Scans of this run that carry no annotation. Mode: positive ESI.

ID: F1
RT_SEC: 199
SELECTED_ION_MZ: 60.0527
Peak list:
- mz:60.0810 int:550
- mz:60.0527 int:554
- mz:60.0446 int:999
- mz:59.9612 int:6
- mz:58.8899 int:6

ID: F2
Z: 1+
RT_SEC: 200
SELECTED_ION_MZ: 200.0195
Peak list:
- mz:200.0197 int:999
- mz:187.8540 int:47
- mz:140.1180 int:128
- mz:132.9292 int:42
- mz:74.0964 int:76
- mz:70.0652 int:136

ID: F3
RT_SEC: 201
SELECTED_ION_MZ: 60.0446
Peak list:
- mz:60.0446 int:999
- mz:54.0059 int:6

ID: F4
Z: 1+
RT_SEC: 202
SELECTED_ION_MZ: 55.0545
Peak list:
- mz:55.0545 int:999
- mz:53.0389 int:337
- mz:53.0025 int:154

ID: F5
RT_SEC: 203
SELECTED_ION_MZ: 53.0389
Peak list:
- mz:53.0389 int:999
- mz:51.0233 int:73
- mz:50.0155 int:25

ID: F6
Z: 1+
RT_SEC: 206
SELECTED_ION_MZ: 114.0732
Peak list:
- mz:108.9582 int:177
- mz:91.0573 int:356
- mz:90.9476 int:671
- mz:73.0467 int:77
- mz:72.9371 int:999
- mz:72.0808 int:72

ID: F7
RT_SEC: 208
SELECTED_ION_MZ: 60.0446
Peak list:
- mz:60.0810 int:522
- mz:60.0527 int:585
- mz:60.0446 int:999
- mz:59.9613 int:6

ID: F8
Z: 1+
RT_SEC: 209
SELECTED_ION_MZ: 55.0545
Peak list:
- mz:55.0545 int:999
- mz:53.0389 int:308
- mz:53.0138 int:18
- mz:53.0025 int:140

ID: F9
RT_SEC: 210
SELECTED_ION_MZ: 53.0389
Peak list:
- mz:53.0389 int:999
- mz:51.0233 int:83
- mz:50.0155 int:23

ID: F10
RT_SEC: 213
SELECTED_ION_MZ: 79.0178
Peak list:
- mz:79.0213 int:40
- mz:76.5151 int:209
- mz:67.5099 int:233
- mz:56.9650 int:999
- mz:55.0182 int:48
- mz:53.0390 int:72
- mz:53.0025 int:178

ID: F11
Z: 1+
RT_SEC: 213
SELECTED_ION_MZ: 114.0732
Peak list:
- mz:108.9582 int:174
- mz:91.0573 int:373
- mz:90.9476 int:662
- mz:73.0468 int:82
- mz:72.9371 int:999
- mz:72.0808 int:79

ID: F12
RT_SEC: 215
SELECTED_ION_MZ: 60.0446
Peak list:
- mz:60.0810 int:500
- mz:60.0528 int:629
- mz:60.0447 int:999
- mz:59.9612 int:9
- mz:59.9304 int:7

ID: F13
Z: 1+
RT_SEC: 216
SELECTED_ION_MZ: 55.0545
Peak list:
- mz:55.0545 int:999
- mz:53.0389 int:387
- mz:53.0026 int:141
- mz:51.0233 int:24

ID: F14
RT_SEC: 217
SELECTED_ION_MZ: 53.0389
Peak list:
- mz:53.0389 int:999
- mz:51.0233 int:74
- mz:50.0154 int:27

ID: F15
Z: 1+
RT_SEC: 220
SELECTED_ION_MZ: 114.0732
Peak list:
- mz:108.9582 int:167
- mz:91.0573 int:359
- mz:90.9476 int:637
- mz:77.9919 int:56
- mz:75.9948 int:64
- mz:73.0468 int:88
- mz:72.9371 int:999
- mz:72.0808 int:75

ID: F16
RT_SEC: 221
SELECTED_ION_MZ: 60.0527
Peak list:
- mz:60.0810 int:629
- mz:60.0528 int:591
- mz:60.0447 int:999

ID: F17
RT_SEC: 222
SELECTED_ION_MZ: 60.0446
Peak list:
- mz:60.0446 int:999
- mz:54.0059 int:11

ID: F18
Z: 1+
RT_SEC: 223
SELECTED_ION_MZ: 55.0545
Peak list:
- mz:55.0545 int:999
- mz:53.0389 int:367
- mz:53.0138 int:25
- mz:53.0025 int:147
- mz:51.0232 int:18

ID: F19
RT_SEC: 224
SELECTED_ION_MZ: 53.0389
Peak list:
- mz:53.0389 int:999
- mz:51.0233 int:79
- mz:50.0155 int:18

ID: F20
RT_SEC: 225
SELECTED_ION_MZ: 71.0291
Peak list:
- mz:71.0291 int:584
- mz:69.0269 int:85
- mz:68.5264 int:521
- mz:65.4980 int:69
- mz:62.0240 int:59
- mz:61.8975 int:63
- mz:61.6916 int:60
- mz:60.0301 int:55
- mz:59.9992 int:55
- mz:59.5213 int:999
- mz:58.9980 int:207
- mz:55.9347 int:141
- mz:54.0342 int:462
- mz:53.0026 int:110
- mz:50.5161 int:55

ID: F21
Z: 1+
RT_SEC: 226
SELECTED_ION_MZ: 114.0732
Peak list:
- mz:108.9582 int:170
- mz:91.0573 int:347
- mz:90.9476 int:640
- mz:73.0468 int:78
- mz:72.9371 int:999
- mz:72.0808 int:72

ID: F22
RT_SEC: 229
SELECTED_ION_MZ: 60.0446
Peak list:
- mz:60.0447 int:999
- mz:54.0061 int:7

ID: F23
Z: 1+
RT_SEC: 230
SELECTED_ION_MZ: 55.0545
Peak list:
- mz:55.0545 int:999
- mz:53.0389 int:365
- mz:53.0025 int:139

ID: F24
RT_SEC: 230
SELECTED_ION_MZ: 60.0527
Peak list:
- mz:60.0810 int:582
- mz:60.0527 int:631
- mz:60.0446 int:999
- mz:59.9988 int:7
- mz:59.9724 int:8

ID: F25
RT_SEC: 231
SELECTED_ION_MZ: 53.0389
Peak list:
- mz:53.0389 int:999
- mz:51.0233 int:73
- mz:50.0154 int:26

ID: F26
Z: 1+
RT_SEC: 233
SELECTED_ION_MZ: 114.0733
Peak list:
- mz:108.9582 int:170
- mz:91.0573 int:336
- mz:90.9476 int:650
- mz:73.0467 int:82
- mz:72.9371 int:999
- mz:72.0808 int:75

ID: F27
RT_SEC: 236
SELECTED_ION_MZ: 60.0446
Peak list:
- mz:60.0446 int:999
- mz:56.9327 int:6

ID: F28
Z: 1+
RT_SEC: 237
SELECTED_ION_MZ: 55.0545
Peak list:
- mz:55.0545 int:999
- mz:53.0389 int:315
- mz:53.0025 int:138
- mz:51.0233 int:14

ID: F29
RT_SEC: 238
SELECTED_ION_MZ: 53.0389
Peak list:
- mz:53.0389 int:999
- mz:51.0233 int:83
- mz:50.0154 int:24

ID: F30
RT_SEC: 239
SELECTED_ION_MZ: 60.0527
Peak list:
- mz:60.0810 int:599
- mz:60.0527 int:672
- mz:60.0446 int:999
- mz:59.9612 int:7

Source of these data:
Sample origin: Homo sapiens
Material: plasma
Method: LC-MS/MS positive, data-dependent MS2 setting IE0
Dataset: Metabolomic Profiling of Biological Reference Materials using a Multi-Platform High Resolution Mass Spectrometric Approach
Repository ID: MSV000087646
